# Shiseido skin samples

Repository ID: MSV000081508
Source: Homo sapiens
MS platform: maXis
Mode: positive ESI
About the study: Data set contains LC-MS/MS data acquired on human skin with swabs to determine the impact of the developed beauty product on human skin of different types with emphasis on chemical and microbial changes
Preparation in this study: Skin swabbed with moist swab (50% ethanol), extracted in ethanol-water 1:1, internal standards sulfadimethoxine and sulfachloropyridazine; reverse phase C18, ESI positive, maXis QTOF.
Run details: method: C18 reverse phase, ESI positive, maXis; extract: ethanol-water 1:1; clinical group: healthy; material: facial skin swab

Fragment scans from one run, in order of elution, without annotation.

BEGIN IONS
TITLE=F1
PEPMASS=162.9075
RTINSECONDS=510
162.9062 100
118.0674 88
END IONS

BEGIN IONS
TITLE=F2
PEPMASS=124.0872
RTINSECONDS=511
124.0868 100
123.0940 18
124.0343 10
123.9638 6
END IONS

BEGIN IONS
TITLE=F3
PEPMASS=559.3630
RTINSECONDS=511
557.4358 100
559.3630 21
233.0788 8
538.7571 8
227.2029 8
556.8628 8
337.2346 7
489.0057 7
516.8110 7
382.8369 7
462.7269 6
307.2324 6
352.7988 6
263.1132 5
359.2613 5
511.9027 4
284.8196 4
451.2420 4
END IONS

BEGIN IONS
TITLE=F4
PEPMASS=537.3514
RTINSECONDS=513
537.3476 100
282.2808 30
283.2909 21
534.8389 21
281.2986 19
535.3483 18
435.2123 17
493.8378 17
177.1214 17
228.2126 15
255.1365 15
363.8186 14
297.0925 13
282.3137 12
484.7274 12
469.0078 12
309.1959 12
163.1474 11
END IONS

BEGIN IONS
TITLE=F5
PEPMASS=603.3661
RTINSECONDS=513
601.4280 100
601.4736 64
498.3939 52
175.0803 51
559.8852 47
539.7766 47
462.3542 45
522.7084 45
400.8027 44
420.8186 41
600.4559 40
364.8322 40
461.3595 37
480.7941 37
601.3723 37
206.8757 36
382.8328 35
578.7286 34
END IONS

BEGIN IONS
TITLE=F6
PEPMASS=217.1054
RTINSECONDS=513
217.1070 100
200.9241 16
END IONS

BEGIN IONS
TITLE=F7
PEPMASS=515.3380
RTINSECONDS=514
515.3443 100
513.4135 31
117.0889 26
513.3302 21
303.8240 16
513.3698 15
349.1998 13
440.8372 13
300.8800 13
453.7684 13
450.3333 13
450.8222 13
470.7848 11
513.7180 11
227.1974 11
479.3718 11
384.7959 9
491.7510 9
END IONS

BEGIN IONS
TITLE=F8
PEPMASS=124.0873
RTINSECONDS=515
124.0874 100
107.0588 1
END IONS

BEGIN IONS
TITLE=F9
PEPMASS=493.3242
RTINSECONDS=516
493.3265 100
88.9479 34
176.0683 26
185.0557 25
228.2143 25
281.9103 23
320.8525 23
433.1023 22
430.8203 19
475.8286 18
420.8487 16
432.7797 16
400.8344 16
362.8636 16
224.8763 12
END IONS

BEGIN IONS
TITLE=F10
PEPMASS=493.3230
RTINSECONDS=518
420.1804 100
222.9097 72
401.8430 66
491.3320 65
342.9189 60
318.0460 57
375.8116 57
183.1768 55
378.7917 53
325.1287 48
320.8516 46
398.8343 46
491.7690 41
428.8424 39
315.1504 38
490.2978 36
472.8300 35
418.8724 34
END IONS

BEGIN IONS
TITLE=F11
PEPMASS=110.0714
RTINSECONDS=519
110.0703 100
99.5115 39
END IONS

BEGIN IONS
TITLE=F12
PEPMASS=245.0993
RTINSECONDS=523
245.1016 100
107.9676 27
179.9785 20
END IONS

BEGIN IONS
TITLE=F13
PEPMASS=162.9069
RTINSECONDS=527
162.9065 100
163.0921 29
162.5849 4
END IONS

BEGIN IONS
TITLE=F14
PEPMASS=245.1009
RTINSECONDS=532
245.0998 100
202.8966 19
180.9832 13
243.0919 5
END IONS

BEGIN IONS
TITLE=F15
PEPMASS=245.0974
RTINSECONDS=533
245.0998 100
186.8922 21
124.0895 14
220.9066 6
END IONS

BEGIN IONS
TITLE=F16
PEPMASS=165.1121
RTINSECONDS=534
165.1109 100
125.0746 22
163.0847 15
124.0854 13
END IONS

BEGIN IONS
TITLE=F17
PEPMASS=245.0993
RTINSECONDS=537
245.0996 100
205.1097 26
107.9650 25
243.2943 19
204.1181 11
120.8320 5
END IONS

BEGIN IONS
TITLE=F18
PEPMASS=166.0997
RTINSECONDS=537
166.0980 100
124.0872 53
148.0863 30
125.0871 26
107.0502 24
109.0749 23
96.9204 12
END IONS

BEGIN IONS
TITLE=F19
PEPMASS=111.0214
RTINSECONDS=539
85.0383 100
END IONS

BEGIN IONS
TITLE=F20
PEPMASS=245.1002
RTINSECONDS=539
245.0972 100
124.0864 20
176.0523 3
END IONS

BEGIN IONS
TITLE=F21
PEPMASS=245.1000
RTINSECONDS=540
245.0994 100
245.1282 27
244.1036 17
245.2256 13
END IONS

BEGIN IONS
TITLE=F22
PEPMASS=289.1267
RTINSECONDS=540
289.1248 100
227.1415 25
242.9188 23
184.9266 17
287.1416 14
184.8833 11
230.8902 11
80.9519 10
END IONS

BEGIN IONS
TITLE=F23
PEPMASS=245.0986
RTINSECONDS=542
245.1002 100
90.9764 14
229.1004 12
END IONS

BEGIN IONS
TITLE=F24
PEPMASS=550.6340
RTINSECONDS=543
550.6273 100
326.8676 19
298.3426 16
309.2783 16
164.9085 16
460.8103 16
402.8590 13
184.0238 12
304.8675 11
529.9971 11
227.2083 11
487.7544 11
342.8388 9
436.8660 9
313.2937 8
498.7953 8
548.3456 7
278.9014 4
END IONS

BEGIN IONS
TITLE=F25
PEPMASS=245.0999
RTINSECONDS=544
245.0998 100
229.1069 16
226.9140 10
158.9647 9
END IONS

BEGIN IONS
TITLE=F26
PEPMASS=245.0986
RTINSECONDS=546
245.0999 100
165.1129 13
124.0843 13
198.1003 8
END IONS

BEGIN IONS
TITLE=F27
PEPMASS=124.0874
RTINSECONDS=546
124.0871 100
123.0922 13
124.0381 3
124.1368 2
123.9635 2
END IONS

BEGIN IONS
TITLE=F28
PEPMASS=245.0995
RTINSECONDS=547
245.1013 100
108.9734 14
END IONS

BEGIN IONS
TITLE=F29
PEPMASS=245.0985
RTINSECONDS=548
245.0984 100
176.1145 23
90.9765 22
187.1096 18
161.1101 10
243.2812 9
END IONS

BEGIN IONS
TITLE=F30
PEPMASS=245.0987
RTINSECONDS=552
245.1013 100
124.0851 48
162.0903 18
END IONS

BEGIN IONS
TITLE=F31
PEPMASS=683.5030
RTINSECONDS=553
683.5107 100
602.7404 7
614.4653 7
158.9619 7
495.2501 6
668.8475 6
188.1015 5
117.0876 5
300.0588 5
618.7424 5
504.7702 4
344.7971 4
133.1045 4
636.6615 4
302.8508 4
638.9440 4
553.3240 4
558.8173 4
END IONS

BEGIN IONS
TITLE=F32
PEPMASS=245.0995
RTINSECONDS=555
245.0998 100
124.0897 23
164.0867 14
216.8039 5
90.9749 5
END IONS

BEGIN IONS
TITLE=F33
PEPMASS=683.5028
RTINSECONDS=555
683.5091 100
482.7637 17
602.6923 17
514.8381 17
244.1615 15
368.8492 14
569.7792 14
403.8048 13
612.7911 13
522.7632 12
567.7736 12
288.2516 11
526.3354 11
483.7576 10
590.7224 10
517.0049 10
187.0786 10
217.1046 10
END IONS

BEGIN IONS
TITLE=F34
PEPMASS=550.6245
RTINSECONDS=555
550.6326 100
320.8606 16
440.7881 13
527.9879 12
547.3482 12
468.9845 11
539.9930 10
358.8163 10
485.7498 10
484.8008 9
544.8833 9
263.8267 9
548.3442 9
298.3603 8
227.9781 7
416.8130 6
460.8047 6
344.8091 5
END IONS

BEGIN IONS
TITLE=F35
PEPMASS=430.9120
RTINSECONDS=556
226.9545 100
429.2419 49
408.9811 33
429.2703 32
368.8639 29
272.1177 25
278.9109 24
302.9651 23
414.9775 21
387.4644 9
371.8125 5
END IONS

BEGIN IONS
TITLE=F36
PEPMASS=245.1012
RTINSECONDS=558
245.0980 100
124.0877 43
204.1495 15
205.1332 15
85.1004 15
176.0604 11
177.0623 9
217.0919 6
END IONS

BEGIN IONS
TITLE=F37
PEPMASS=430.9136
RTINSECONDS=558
226.9496 100
298.8782 43
429.2817 40
300.8854 39
294.9633 31
166.0947 29
429.2497 28
368.8803 26
316.8622 24
250.8920 18
324.2515 17
END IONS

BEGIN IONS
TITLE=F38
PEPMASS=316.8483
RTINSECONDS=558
315.1430 100
247.0582 75
80.9551 70
289.8942 67
175.0312 64
286.9908 61
192.0983 59
END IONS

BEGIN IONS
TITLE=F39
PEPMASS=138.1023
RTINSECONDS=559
138.1012 100
137.1079 38
137.0675 20
137.0454 15
END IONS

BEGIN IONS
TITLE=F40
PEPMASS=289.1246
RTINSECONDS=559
289.1265 100
240.9319 17
181.0633 14
242.8483 10
END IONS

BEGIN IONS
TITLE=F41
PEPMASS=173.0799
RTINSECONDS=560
173.0802 100
113.0948 34
142.9040 4
END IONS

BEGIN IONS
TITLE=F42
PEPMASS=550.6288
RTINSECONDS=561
550.6301 100
212.9395 20
115.9641 19
222.9003 18
177.0611 16
262.9036 15
507.1638 14
333.9922 12
404.8400 12
534.7673 11
536.9965 11
444.7506 11
296.3286 10
262.8647 10
320.8610 10
373.2880 10
410.8234 9
458.8430 9
END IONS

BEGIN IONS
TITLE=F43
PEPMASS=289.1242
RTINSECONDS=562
242.9182 100
246.1280 92
164.0050 88
205.1390 88
287.1585 84
223.9280 77
272.9735 77
218.9203 67
242.8424 62
202.9041 36
END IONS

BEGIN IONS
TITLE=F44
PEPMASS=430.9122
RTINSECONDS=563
226.9499 100
429.2702 43
366.9379 39
386.8911 39
300.8623 38
90.9757 36
429.3124 36
340.8836 35
98.9208 34
289.0156 29
300.8824 29
276.9487 28
226.9773 26
296.9903 12
211.1458 9
427.3034 9
END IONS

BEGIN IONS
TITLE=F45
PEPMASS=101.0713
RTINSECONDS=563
101.0718 100
100.1127 12
101.0350 12
END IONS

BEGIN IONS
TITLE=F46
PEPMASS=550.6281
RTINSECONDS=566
550.6292 100
298.3415 19
536.9916 11
243.9413 9
107.9680 8
529.0045 7
535.7621 7
162.0521 7
283.2713 6
353.0562 6
548.9750 6
488.7374 6
485.7585 6
502.9435 6
316.8485 6
240.9191 6
412.8076 5
390.8413 5
END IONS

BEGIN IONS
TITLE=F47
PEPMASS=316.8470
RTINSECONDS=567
148.9410 100
315.1847 62
261.1411 49
255.1559 46
END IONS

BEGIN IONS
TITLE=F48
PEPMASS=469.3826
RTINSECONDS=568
469.3818 100
422.7938 27
453.4435 17
304.0140 16
330.8737 15
221.1346 12
252.8699 12
340.8354 11
440.8020 9
366.8618 7
262.8622 6
408.9689 5
END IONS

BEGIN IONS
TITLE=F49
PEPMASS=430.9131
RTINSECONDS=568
226.9482 100
90.9759 75
429.3282 43
300.8830 42
368.8588 39
429.2440 36
371.3034 18
429.2797 15
426.3643 12
294.9404 8
386.8737 7
END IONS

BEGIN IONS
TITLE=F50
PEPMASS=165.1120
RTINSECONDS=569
124.0920 100
END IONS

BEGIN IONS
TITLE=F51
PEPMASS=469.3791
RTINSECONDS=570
469.3763 100
403.1060 12
80.9500 10
244.8401 9
262.9832 9
362.8328 8
309.9053 8
422.7963 8
300.8827 5
304.1991 5
END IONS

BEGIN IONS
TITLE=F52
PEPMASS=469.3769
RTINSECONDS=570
469.3779 100
422.8026 20
210.0814 13
298.8738 11
226.9597 11
277.9462 10
80.9483 10
141.1238 9
360.8390 9
402.9433 8
245.0042 7
424.7782 7
424.9600 7
200.0178 6
402.7712 5
336.2647 4
467.3548 4
END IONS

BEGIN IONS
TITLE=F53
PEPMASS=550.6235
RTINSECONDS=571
550.6234 100
298.3476 18
302.8576 12
460.3669 11
548.4553 9
402.7604 9
282.2842 8
101.0715 8
534.7081 8
270.9920 8
355.0585 7
400.8529 7
399.8551 4
355.1392 3
546.1731 3
250.2350 2
410.2274 2
END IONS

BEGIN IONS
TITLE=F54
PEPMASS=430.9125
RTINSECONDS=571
158.9601 100
226.9490 85
240.9184 81
256.9673 70
359.2043 62
305.1527 60
294.9349 55
224.0397 51
218.9308 44
429.2537 44
416.0826 43
429.2957 43
322.8592 39
429.3332 39
227.0081 39
334.9138 38
278.9058 30
412.7614 29
END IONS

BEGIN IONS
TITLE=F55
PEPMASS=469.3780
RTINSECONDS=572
469.3770 100
422.7831 20
427.9899 10
272.9703 8
367.2737 8
440.8058 6
159.0072 6
419.0219 6
402.8419 6
402.9760 5
195.0378 5
398.9778 5
287.1664 4
96.9239 4
439.4688 3
343.0562 2
END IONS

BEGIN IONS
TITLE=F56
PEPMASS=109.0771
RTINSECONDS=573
109.0762 100
109.1906 5
END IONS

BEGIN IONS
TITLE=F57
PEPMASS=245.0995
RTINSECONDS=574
245.0983 100
228.2064 20
107.9680 16
165.1127 16
221.0136 11
END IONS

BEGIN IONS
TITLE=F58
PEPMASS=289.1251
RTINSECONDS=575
289.1229 100
188.0825 20
244.9132 20
242.9216 17
172.0651 16
287.1046 13
229.0654 13
END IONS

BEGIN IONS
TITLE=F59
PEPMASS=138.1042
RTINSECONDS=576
138.1008 100
80.9489 18
END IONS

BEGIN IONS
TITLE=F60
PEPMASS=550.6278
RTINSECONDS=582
550.6276 100
323.1515 24
95.0104 8
439.8531 8
226.9580 7
101.0687 7
456.7654 7
501.7330 7
349.2015 6
361.8409 6
364.8831 6
240.9174 5
547.4727 5
297.3390 5
306.1451 5
506.9903 5
506.8210 5
384.8381 5
END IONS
